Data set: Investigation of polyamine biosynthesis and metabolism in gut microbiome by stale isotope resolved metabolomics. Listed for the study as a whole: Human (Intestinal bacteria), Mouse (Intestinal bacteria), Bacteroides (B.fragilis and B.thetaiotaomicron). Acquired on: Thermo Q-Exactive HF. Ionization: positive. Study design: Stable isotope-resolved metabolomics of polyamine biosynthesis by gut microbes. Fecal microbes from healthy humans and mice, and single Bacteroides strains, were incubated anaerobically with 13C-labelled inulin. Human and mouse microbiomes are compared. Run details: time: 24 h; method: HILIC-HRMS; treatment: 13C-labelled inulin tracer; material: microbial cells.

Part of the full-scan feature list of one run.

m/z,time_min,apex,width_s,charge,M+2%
80.050,15.73,2.2e6,3,-,-
70.066,15.73,1.6e6,2,-,-
133.107,15.73,3.6e5,3,-,-
145.108,15.74,7.3e5,6,-,-
74.097,15.74,2.0e6,3,-,-
130.086,15.77,3.1e5,31,-,-
175.112,15.77,3.0e5,11,-,-
112.087,15.77,2.0e6,2,-,-
80.050,15.77,1.9e6,3,-,-
128.071,15.77,5.4e5,3,1,-
129.113,15.78,1.4e6,8,-,-
70.066,15.79,1.5e6,4,-,-
73.065,15.82,1.5e6,6,1,-
101.060,15.82,4.8e5,5,-,-
175.112,15.82,3.0e5,6,-,-
136.021,15.83,1.4e6,2,-,-
74.097,15.83,2.6e6,1,-,-
112.087,15.83,1.8e6,5,-,-
80.050,15.83,1.7e6,3,-,-
145.108,15.83,7.2e5,5,-,-
128.071,15.83,5.5e5,10,-,-
214.130,15.83,4.0e5,19,1,-
136.021,15.86,1.1e6,3,-,-
146.165,15.86,6.2e5,7,-,-
73.065,15.87,1.2e6,2,-,-
70.066,15.88,1.2e6,5,-,-
60.045,15.88,7.4e5,5,-,-
88.076,15.88,5.8e5,12,-,-
136.021,15.90,1.4e6,2,-,-
112.087,15.90,1.3e6,3,-,-
102.092,15.90,9.5e5,23,1,-
129.113,15.90,7.6e5,3,-,-
101.060,15.90,6.4e5,6,1,-
139.112,15.90,6.1e5,12,-,-
104.071,15.90,5.2e5,5,-,-
145.108,15.92,2.6e5,7,-,-
104.071,15.95,3.6e5,2,-,-
88.076,15.96,3.4e5,7,-,-
80.050,15.98,1.7e6,3,-,-
104.071,15.98,4.0e5,3,-,-
136.021,15.98,1.1e6,3,-,-
130.097,16.01,2.0e6,9,-,-
136.021,16.01,1.1e6,3,-,-
73.065,16.03,1.5e6,3,-,-
74.061,16.04,2.5e6,6,-,-
74.097,16.04,2.0e6,3,-,-
101.060,16.04,5.0e5,5,-,-
128.071,16.04,4.1e5,22,-,-
70.066,16.04,4.0e5,5,-,-
80.050,16.04,1.9e6,4,-,-
88.076,16.04,4.2e5,17,-,-
244.140,16.04,3.8e5,24,1,-
112.087,16.07,3.6e5,3,-,-
74.097,16.09,2.3e6,3,-,-
271.151,16.10,2.4e5,27,-,-
60.045,16.11,5.9e5,5,1,-
74.097,16.12,2.0e6,1,-,-
112.087,16.12,3.5e5,8,-,-
60.045,16.13,6.5e5,1,-,-
70.066,16.13,2.6e5,8,-,-
74.061,16.14,2.4e6,3,-,-
104.071,16.14,5.0e5,9,-,-
136.021,16.16,1.2e6,9,-,-
60.045,16.16,5.7e5,4,-,-
74.097,16.17,2.4e6,5,-,-
136.021,16.22,1.1e6,2,-,-
127.098,16.22,6.4e5,9,-,-
60.045,16.22,5.2e5,4,-,-
104.071,16.22,4.6e5,4,-,-
101.060,16.23,4.8e5,6,-,-
136.021,16.26,1.0e6,3,-,-
73.065,16.29,1.2e6,4,-,-
136.021,16.29,9.0e5,1,-,-
80.050,16.31,2.2e6,8,-,-
73.065,16.31,1.6e6,8,-,-
136.021,16.31,1.2e6,2,-,-
60.045,16.31,6.7e5,3,-,-
139.112,16.31,5.7e5,139,-,-
101.060,16.31,4.8e5,9,-,-
130.097,16.36,5.2e5,8,-,-
88.076,16.37,3.5e5,14,-,-
104.071,16.38,4.4e5,20,-,-
136.021,16.38,1.2e6,4,-,-
60.045,16.38,5.2e5,2,-,-
257.932,16.38,3.1e5,11,-,-
60.045,16.41,4.5e5,2,-,-
73.065,16.44,1.4e6,39,-,-
101.060,16.44,4.3e5,2,-,-
74.061,16.46,1.9e6,6,-,-
80.050,16.46,1.6e6,4,-,-
136.021,16.46,1.2e6,5,-,-
60.045,16.46,5.8e5,4,-,-
128.071,16.46,2.4e5,34,-,-
101.060,16.47,3.0e5,2,-,-
60.045,16.49,5.5e5,2,-,-
74.097,16.53,1.9e6,3,-,-
130.098,16.53,3.7e5,9,-,-
74.097,16.61,1.8e6,2,-,-
60.045,16.61,5.0e5,7,-,-
74.061,16.62,2.0e6,6,-,-
80.050,16.62,1.6e6,3,-,-
136.022,16.62,1.1e6,10,-,-
101.060,16.62,4.0e5,3,-,-
88.076,16.62,3.3e5,8,-,-
74.097,16.66,1.8e6,3,-,-
60.045,16.66,4.5e5,3,-,-
130.097,16.66,3.2e5,13,-,-
143.107,16.66,2.3e5,13,-,-
74.061,16.69,1.8e6,4,-,-
80.050,16.69,1.6e6,2,-,-
60.045,16.69,5.2e5,2,-,-
136.021,16.71,1.2e6,7,-,-
147.113,16.72,3.6e5,6,-,-
101.060,16.75,3.0e5,1,-,-
80.050,16.78,1.9e6,6,-,-
147.113,16.78,3.2e5,5,-,-
60.045,16.78,5.9e5,5,-,-
74.061,16.79,1.9e6,5,-,-
136.021,16.80,1.1e6,2,-,-
60.045,16.80,5.0e5,4,-,-
130.097,16.86,2.6e5,1,-,-
104.071,16.89,5.0e5,12,-,-
145.108,16.89,3.6e5,8,-,-
60.045,16.89,5.1e5,3,-,-
80.050,16.90,1.5e6,6,-,-
101.060,16.90,5.0e5,6,-,-
74.097,16.91,2.0e6,2,-,-
104.071,16.91,4.3e5,11,-,-
145.108,16.91,3.4e5,6,1,-
74.061,16.92,2.1e6,4,-,-
60.045,16.92,5.6e5,1,-,-
147.113,16.92,3.0e5,11,-,-
74.061,16.95,1.9e6,3,-,-
60.045,16.95,5.5e5,4,-,-
101.060,16.97,4.0e5,2,-,-
60.045,16.99,4.1e5,3,-,-
60.045,17.04,3.9e5,2,-,-
130.097,17.06,3.8e5,14,-,-
74.097,17.08,1.9e6,4,-,-
80.050,17.08,1.5e6,2,-,-
147.113,17.08,2.5e5,43,-,-
73.065,17.09,1.6e6,10,-,-
101.060,17.09,5.5e5,12,-,-
145.122,17.09,2.9e5,71,-,-
143.107,17.09,2.4e5,127,-,-
74.061,17.10,2.4e6,6,-,-
80.050,17.10,2.0e6,2,-,-
136.021,17.10,1.2e6,17,-,-
60.045,17.10,6.3e5,5,-,-
104.071,17.10,4.3e5,3,-,-
88.076,17.10,3.6e5,19,-,-
136.021,17.11,9.1e5,3,-,-
74.097,17.13,1.5e6,1,-,-
80.050,17.14,1.3e6,2,-,-
74.097,17.16,2.5e6,4,-,-
130.097,17.16,5.0e5,6,-,-
104.071,17.16,4.8e5,3,1,-
74.061,17.19,2.2e6,5,-,-
136.021,17.19,9.8e5,2,-,-
60.045,17.19,5.3e5,4,-,-
104.071,17.20,3.5e5,1,-,-
60.045,17.22,4.6e5,3,-,-
101.060,17.23,3.2e5,2,-,-
74.097,17.24,1.8e6,3,-,-
74.061,17.25,1.4e6,2,-,-
101.060,17.27,4.0e5,2,-,-
74.061,17.28,2.1e6,7,-,-
60.045,17.28,5.4e5,1,-,-
74.097,17.28,2.0e6,3,-,-
136.021,17.28,1.3e6,14,-,-
130.050,17.28,2.4e5,57,-,-
101.060,17.30,3.1e5,2,-,-
73.065,17.33,1.2e6,9,-,-
101.060,17.33,4.3e5,4,-,-
60.045,17.33,5.2e5,8,-,-
130.097,17.35,5.0e5,17,-,-
74.061,17.39,2.1e6,4,-,-
74.097,17.39,1.9e6,3,-,-
80.050,17.39,1.7e6,13,-,-
88.076,17.39,3.2e5,9,1,-
60.045,17.42,4.3e5,1,-,-
74.097,17.43,1.9e6,4,-,-
104.071,17.43,3.9e5,9,-,-
136.021,17.45,9.5e5,2,-,-
74.061,17.46,1.6e6,3,-,-
60.045,17.47,4.4e5,6,-,-
130.097,17.48,3.2e5,2,-,-
74.097,17.49,1.5e6,3,-,-
74.097,17.50,1.7e6,3,-,-
73.065,17.53,1.1e6,4,-,-
101.060,17.53,3.5e5,5,-,-
136.021,17.55,9.6e5,6,-,-
74.097,17.56,2.0e6,5,-,-
74.061,17.56,1.7e6,4,-,-
136.021,17.56,1.0e6,1,-,-
60.045,17.57,4.4e5,4,-,-
74.061,17.61,1.9e6,4,-,-
73.065,17.61,1.2e6,4,-,-
101.060,17.61,3.9e5,11,-,-
74.097,17.63,2.2e6,3,-,-
80.050,17.63,1.5e6,6,-,-
136.021,17.63,1.1e6,4,-,-
122.081,17.63,2.0e5,45,-,-
88.076,17.65,3.1e5,23,-,-
130.097,17.67,2.4e5,7,-,-
74.097,17.69,1.7e6,2,-,-
136.021,17.69,1.1e6,2,-,-
74.097,17.72,1.9e6,1,-,-
74.097,17.77,2.1e6,2,-,-
74.061,17.77,1.9e6,10,-,-
80.050,17.77,1.6e6,8,-,-
136.021,17.77,9.5e5,7,-,-
60.045,17.77,5.1e5,1,-,-
101.060,17.77,3.8e5,5,-,-
104.071,17.77,3.8e5,10,-,-
60.045,17.81,5.4e5,4,-,-
88.076,17.84,2.2e5,2,-,-
136.021,17.87,9.1e5,5,-,-
60.045,17.87,3.9e5,4,-,-
88.076,17.87,2.5e5,2,-,-
74.097,17.88,2.1e6,7,-,-
74.061,17.91,2.2e6,9,-,-
60.045,17.91,5.7e5,2,-,-
88.076,17.91,3.1e5,13,-,-
74.097,17.92,2.3e6,2,-,-
136.021,17.92,1.3e6,13,-,-
104.071,17.92,3.8e5,6,1,-
74.097,17.94,2.2e6,2,-,-
60.045,17.95,4.4e5,1,-,-
101.060,17.95,4.0e5,6,-,-
60.045,17.97,3.9e5,2,-,-
74.097,17.98,2.3e6,3,-,-
101.060,17.98,3.2e5,7,-,-
60.045,18.01,4.8e5,5,-,-
149.977,18.02,2.8e5,87,-,-
104.071,18.02,3.5e5,4,-,-
74.061,18.03,1.9e6,1,-,-
80.050,18.03,1.6e6,7,-,-
101.060,18.13,3.3e5,2,-,-
74.061,18.15,1.7e6,11,-,-
80.050,18.15,1.4e6,6,-,-
136.021,18.15,8.3e5,4,-,-
60.045,18.15,4.5e5,6,-,-
101.060,18.17,2.6e5,2,-,-
74.061,18.22,1.8e6,6,-,-
80.050,18.22,1.4e6,2,-,-
60.045,18.22,4.6e5,5,-,-
73.066,18.22,1.3e6,36,-,-
101.060,18.22,3.8e5,4,-,-
88.076,18.24,2.7e5,8,-,-
74.097,18.24,2.2e6,7,-,-
104.071,18.24,3.7e5,17,1,-
101.060,18.26,4.0e5,3,-,-
74.097,18.29,2.1e6,4,-,-
74.061,18.33,1.6e6,2,-,-
60.045,18.34,4.0e5,3,-,-
74.061,18.36,1.5e6,2,-,-
80.050,18.37,1.3e6,2,-,-
60.045,18.37,4.3e5,5,-,-
101.060,18.37,2.7e5,4,-,-
74.061,18.41,1.5e6,4,-,-
80.050,18.41,1.2e6,3,-,-
88.076,18.41,2.3e5,5,1,-
101.060,18.44,3.0e5,3,-,-
60.045,18.45,3.4e5,2,-,-
80.050,18.51,1.4e6,5,-,-
136.022,18.51,9.3e5,21,-,-
60.045,18.51,5.0e5,7,-,-
139.112,18.51,4.2e5,24,-,-
74.097,18.51,2.5e6,2,-,-
104.071,18.51,4.3e5,11,-,-
133.086,18.52,1.1e6,4,-,-
101.060,18.52,5.1e5,2,-,-
145.122,18.52,2.4e5,34,-,-
72.081,18.52,2.3e5,25,-,-
74.097,18.53,2.2e6,2,-,-
104.071,18.53,4.2e5,5,-,-
88.076,18.53,3.0e5,5,-,-
74.061,18.54,1.7e6,6,-,-
74.061,18.55,2.0e6,6,-,-
60.045,18.58,2.6e5,2,-,-
136.021,18.59,7.6e5,4,-,-
74.097,18.60,2.2e6,7,-,-
80.050,18.60,1.2e6,6,-,-
60.045,18.60,4.3e5,3,-,-
104.071,18.60,3.2e5,10,-,-
88.076,18.60,2.7e5,11,1,-
72.081,18.60,2.0e5,7,-,-
101.060,18.61,2.8e5,6,-,-
60.045,18.64,3.0e5,1,-,-
74.097,18.67,2.2e6,2,-,-
74.061,18.67,1.7e6,7,-,-
136.021,18.67,9.2e5,5,-,-
60.045,18.67,4.8e5,3,-,-
101.060,18.67,3.4e5,1,-,-
145.122,18.67,2.0e5,19,-,-
101.060,18.70,2.6e5,2,-,-
136.021,18.76,8.5e5,17,-,-
74.061,18.77,1.3e6,3,-,-
80.050,18.77,1.0e6,3,-,-
60.045,18.78,4.1e5,5,-,-
104.071,18.79,2.8e5,5,-,-
74.097,18.81,2.4e6,3,-,-
74.061,18.82,1.8e6,6,-,-
80.050,18.82,1.4e6,7,-,-
88.076,18.82,2.5e5,8,1,-
72.081,18.82,2.1e5,9,-,-
114.092,18.84,2.7e6,8,-,-
60.045,18.84,3.7e5,3,-,-
101.060,18.84,3.4e5,2,-,-
74.097,18.86,1.6e6,1,-,-
74.097,18.87,1.6e6,1,-,-
60.045,18.88,4.3e5,3,-,-
74.061,18.88,1.3e6,2,-,-
101.060,18.91,2.7e5,8,-,-
139.112,18.91,3.6e5,20,-,-
74.097,18.92,2.0e6,3,-,-
60.045,18.92,3.7e5,4,-,-
88.076,18.92,2.3e5,10,-,-
74.097,18.98,2.4e6,2,-,-
104.071,18.98,4.1e5,7,1,-
60.045,18.98,3.8e5,1,1,-
146.165,18.98,3.6e5,59,-,-
72.081,18.98,3.4e5,9,-,-
136.021,19.00,7.4e5,3,-,-
74.097,19.02,1.9e6,3,-,-
60.045,19.03,4.2e5,4,-,-
101.060,19.08,2.5e5,5,-,-
60.045,19.11,3.7e5,4,-,-
74.097,19.12,2.0e6,3,-,-
74.061,19.12,1.4e6,2,-,-
88.076,19.12,2.1e5,4,-,-
74.061,19.14,1.1e6,2,-,-
136.021,19.15,1.1e6,8,-,-
139.112,19.16,5.3e5,12,-,-
145.122,19.16,2.1e5,55,1,-
136.021,19.19,7.9e5,2,-,-
74.061,19.19,1.6e6,2,-,-
80.050,19.19,1.3e6,11,-,-
73.066,19.19,9.0e5,28,-,-
146.165,19.19,3.9e5,12,-,-
60.045,19.19,3.9e5,4,-,-
101.060,19.19,3.0e5,5,-,-
89.108,19.19,2.9e5,3,-,-
88.076,19.19,2.3e5,7,1,-
60.045,19.21,2.9e5,2,-,-
74.097,19.22,1.5e6,2,-,-
74.061,19.24,1.4e6,4,-,-
80.050,19.24,1.1e6,2,-,-
101.060,19.24,3.0e5,4,-,-
133.086,19.27,6.0e5,3,-,-
60.045,19.27,4.7e5,6,-,-
88.076,19.27,2.6e5,3,-,-
74.097,19.27,2.7e6,3,-,-
74.097,19.30,1.9e6,2,-,-
103.131,19.31,1.4e6,24,-,-
146.165,19.31,1.3e6,18,1,-
80.050,19.31,1.1e6,10,-,-
148.172,19.31,1.0e6,18,1,10
133.086,19.31,6.9e5,2,-,-
158.165,19.31,5.2e5,10,1,-
89.108,19.31,3.7e5,12,1,-
234.077,19.31,3.4e5,11,1,4
101.060,19.31,3.0e5,7,-,-
116.082,19.31,2.5e5,12,1,5
88.076,19.31,2.3e5,6,-,-
122.081,19.31,2.2e5,5,-,-
136.022,19.32,8.2e5,13,-,-
128.954,19.32,3.5e5,2,-,-
74.097,19.39,2.1e6,1,-,-
74.061,19.39,1.3e6,4,-,-
102.092,19.39,2.8e5,6,-,-
74.097,19.44,2.3e6,3,-,-
74.061,19.44,1.0e6,2,-,-
136.021,19.44,6.8e5,3,-,-
74.097,19.46,1.9e6,4,-,-
60.045,19.47,2.5e5,3,-,-
80.050,19.49,9.8e5,2,-,-
136.021,19.49,7.0e5,4,-,-
60.045,19.49,3.4e5,4,-,-
102.092,19.49,2.7e5,3,-,-
101.060,19.50,2.3e5,7,-,-
74.097,19.51,1.5e6,4,-,-
74.061,19.51,1.3e6,5,-,-
80.050,19.51,1.0e6,1,-,-
72.081,19.51,7.4e5,14,1,-
89.108,19.51,6.6e5,8,1,-
62.983,19.53,1.2e6,4,-,-
80.050,19.54,1.0e6,3,-,-
73.066,19.54,8.6e5,15,-,-
133.086,19.54,6.5e5,13,-,-
139.112,19.54,3.2e5,13,-,-
101.060,19.54,3.1e5,3,-,-
133.086,19.55,4.9e5,3,-,-
136.021,19.55,6.7e5,5,-,-
60.045,19.56,3.8e5,10,-,-
89.108,19.60,2.6e5,1,-,-
106.972,19.60,2.1e5,6,-,-
74.097,19.62,1.4e6,2,-,-
73.065,19.62,7.1e5,3,-,-
